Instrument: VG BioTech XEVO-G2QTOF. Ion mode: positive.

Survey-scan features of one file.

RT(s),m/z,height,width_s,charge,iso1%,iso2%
224,917.224,2.4e2,1,-,-,-
224,743.246,9.2e1,1,-,-,-
224,836.294,7.3e1,1,-,-,-
225,916.249,9.2e2,2,-,-,-
226,93.070,1.5e2,2,-,-,-
227,224.164,1.2e3,4,1,18,-
227,124.112,4.2e2,2,1,17,-
227,93.075,4.0e1,2,-,-,-
228,93.066,4.4e1,3,-,-,-
234,465.095,1.4e2,1,-,-,-
234,303.050,1.8e3,3,1,17,-
234,466.111,7.3e1,2,-,-,-
234,129.049,5.5e1,3,-,-,-
235,611.169,2.0e2,3,-,-,-
235,465.114,1.3e2,3,-,-,-
240,145.031,5.3e1,1,-,-,-
240,178.057,3.5e1,2,-,-,-
244,257.039,1.1e2,2,-,-,-
244,153.020,1.7e2,2,-,-,-
245,303.051,3.5e3,2,1,20,3
245,153.016,2.6e2,2,-,-,-
245,201.054,1.2e2,2,-,-,-
245,229.050,1.8e2,2,-,-,-
248,287.055,8.7e3,4,-,-,-
248,449.107,2.7e3,3,-,-,-
252,449.114,2.2e2,1,-,-,-
257,609.177,1.6e2,2,-,-,-
257,610.165,7.5e1,2,-,-,-
258,511.194,7.9e1,2,-,-,-
258,493.193,1.2e2,2,-,-,-
258,627.176,7.1e1,2,-,-,-
258,475.175,2.7e1,2,-,-,-
266,649.220,8.1e1,2,-,-,-
269,434.109,5.8e1,2,-,-,-
269,271.058,9.3e2,2,-,-,-
269,434.123,4.5e1,3,-,-,-
275,301.071,3.5e2,2,-,-,-
275,286.041,6.1e1,3,-,-,-
279,634.223,1.0e2,1,-,-,-
279,632.214,5.2e2,3,-,-,-
